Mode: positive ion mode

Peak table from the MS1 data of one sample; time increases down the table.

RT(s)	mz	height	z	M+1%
956	609.608	3.2e1	-	-
956	605.575	2.9e1	-	-
956	635.634	2.7e1	-	-
957	581.561	3.6e1	-	-
957	567.559	3.6e1	-	-
957	565.534	3.5e1	-	-
957	513.517	1.6e1	-	-
957	136.020	1.6e1	-	-
957	638.635	4.8e1	1	47
957	632.604	4.7e1	-	-
957	540.530	4.6e1	-	-
957	607.585	3.3e1	-	-
957	555.565	2.9e1	-	-
957	571.585	1.4e1	-	-
957	470.465	1.4e1	-	-
957	671.626	1.0e1	-	-
958	357.263	2.3e1	-	-
958	496.485	2.3e1	-	-
958	141.955	2.0e1	-	-
958	495.462	1.7e1	-	-
958	508.488	3.0e1	-	-
958	182.193	2.9e1	-	-
958	597.609	2.5e1	-	-
958	938.581	2.3e1	-	-
958	718.712	1.5e1	-	-
958	626.652	1.5e1	-	-
958	486.497	1.3e1	-	-
959	650.643	4.8e1	-	-
959	524.515	4.5e1	-	-
959	579.554	3.7e1	-	-
959	534.497	3.0e1	-	-
959	145.959	2.5e1	-	-
959	631.596	2.1e1	-	-
959	103.955	1.7e1	-	-
959	634.614	4.6e1	-	-
959	581.572	4.1e1	-	-
959	591.548	3.6e1	-	-
959	563.525	3.2e1	-	-
959	401.285	2.9e1	-	-
959	508.479	2.7e1	-	-
959	520.486	2.3e1	-	-
959	661.635	2.1e1	-	-
959	715.188	2.0e1	-	-
959	429.306	1.9e1	-	-
959	511.492	1.7e1	-	-
959	706.721	1.4e1	-	-
959	415.310	1.0e1	-	-
960	243.883	4.2e1	-	-
960	674.643	3.6e1	-	-
960	642.576	3.3e1	-	-
960	535.494	2.4e1	-	-
960	413.269	2.4e1	-	-
960	228.195	9.9e0	-	-
960	603.563	3.4e1	-	-
960	539.510	2.9e1	-	-
960	385.288	2.8e1	-	-
960	494.457	1.6e1	-	-
960	170.097	1.2e1	-	-
960	668.702	1.2e1	-	-
961	662.644	3.9e1	-	-
961	481.453	1.1e1	-	-
961	616.569	4.6e1	-	-
961	569.569	2.7e1	-	-
961	649.636	2.7e1	-	-
961	556.577	2.2e1	-	-
961	407.340	2.1e1	-	-
961	101.507	1.7e1	-	-
961	528.413	1.5e1	-	-
961	693.701	1.4e1	-	-
961	547.487	1.4e1	-	-
961	928.223	1.3e1	-	-
962	534.489	4.2e1	-	-
962	574.532	4.1e1	-	-
962	616.579	3.8e1	-	-
962	651.651	2.7e1	-	-
962	470.471	1.4e1	-	-
962	105.951	6.5e0	-	-
962	560.508	3.4e1	-	-
962	692.682	3.0e1	-	-
962	385.281	2.5e1	-	-
962	115.966	1.4e1	-	-
962	394.347	9.1e0	-	-
963	632.598	5.0e1	-	-
963	630.577	4.1e1	-	-
963	672.631	3.1e1	-	-
963	140.957	7.1e0	-	-
963	536.508	4.5e1	-	-
963	658.624	3.7e1	-	-
963	571.479	1.5e1	-	-
964	522.502	4.4e1	-	-
964	141.983	4.1e1	-	-
964	674.657	3.8e1	-	-
964	927.228	2.3e1	-	-
964	250.177	1.8e1	-	-
964	664.658	3.9e1	-	-
964	662.654	3.7e1	-	-
964	635.628	3.2e1	-	-
964	512.395	1.2e1	-	-
965	574.521	4.1e1	-	-
965	642.584	2.8e1	-	-
965	494.467	2.2e1	-	-
965	938.580	1.4e1	-	-
965	102.126	1.4e1	-	-
965	110.016	1.1e1	-	-
965	605.414	8.5e0	-	-
966	644.609	3.8e1	-	-
966	628.573	2.9e1	-	-
966	561.514	2.3e1	-	-
966	714.574	1.2e1	-	-
966	607.591	4.7e1	-	-
967	551.530	3.8e1	-	-
967	650.656	3.7e1	-	-
967	603.567	2.9e1	-	-
967	401.290	2.6e1	-	-
967	495.470	1.2e1	-	-
967	143.965	4.4e1	-	-
967	638.653	4.1e1	-	-
967	652.658	4.0e1	-	-
967	597.615	2.5e1	-	-
967	487.364	1.7e1	-	-
968	522.488	4.6e1	-	-
968	588.539	4.0e1	-	-
968	438.381	1.4e1	-	-
968	618.589	4.8e1	-	-
968	577.540	4.1e1	-	-
968	692.712	2.6e1	-	-
968	136.021	1.4e1	-	-
968	124.084	1.1e1	-	-
969	605.569	4.0e1	-	-
969	664.672	3.7e1	-	-
969	700.666	3.4e1	-	-
969	496.477	2.9e1	-	-
969	223.986	2.6e1	-	-
969	689.672	1.8e1	-	-
969	530.478	1.1e1	-	-
969	619.587	3.6e1	-	-
969	357.264	2.9e1	-	-
969	555.570	2.8e1	-	-
969	498.504	2.7e1	-	-
969	649.650	2.2e1	-	-
969	145.958	1.7e1	-	-
969	718.707	1.6e1	-	-
969	371.278	1.6e1	-	-
969	747.545	1.5e1	-	-
970	556.570	2.6e1	-	-
970	399.301	2.4e1	-	-
970	509.475	2.1e1	-	-
970	547.496	1.9e1	-	-
970	659.620	1.7e1	-	-
970	746.558	1.4e1	-	-
970	138.973	1.0e1	-	-
970	595.592	3.7e1	-	-
970	339.345	2.6e1	-	-
970	525.521	1.9e1	-	-
970	336.313	1.1e1	-	-
971	548.506	4.1e1	-	-
971	468.432	2.2e1	-	-
971	701.698	1.3e1	-	-
971	184.988	4.2e1	-	-
971	678.661	3.6e1	-	-
971	644.592	3.2e1	-	-
971	663.660	2.7e1	-	-
971	457.331	2.0e1	-	-
971	141.956	1.7e1	-	-
972	102.129	2.4e1	-	-
972	558.503	1.7e1	-	-
972	675.659	1.5e1	-	-
972	671.613	1.4e1	-	-
972	639.655	2.1e1	-	-
972	691.664	1.8e1	-	-
972	473.353	1.8e1	-	-
973	581.578	3.1e1	-	-
973	103.959	3.1e1	-	-
973	553.537	2.9e1	-	-
973	633.615	2.8e1	-	-
973	522.496	3.5e1	-	-
973	534.495	3.2e1	-	-
973	688.670	2.9e1	-	-
973	623.630	2.6e1	-	-
973	598.625	2.1e1	-	-
973	100.011	1.2e1	-	-
973	129.988	1.0e1	-	-
973	486.386	8.1e0	-	-
974	586.512	2.7e1	-	-
974	539.527	2.3e1	-	-
974	696.643	2.0e1	-	-
974	457.338	1.6e1	-	-
974	662.657	4.0e1	-	-
974	574.528	3.9e1	-	-
974	217.106	2.7e1	-	-
974	136.023	1.5e1	-	-
974	655.603	1.4e1	-	-
974	149.928	8.1e0	-	-
975	588.534	3.6e1	-	-
975	560.517	2.7e1	-	-
975	112.518	1.9e1	-	-
975	551.527	3.6e1	-	-
975	182.190	3.5e1	-	-
975	563.520	3.2e1	-	-
975	700.658	2.5e1	-	-
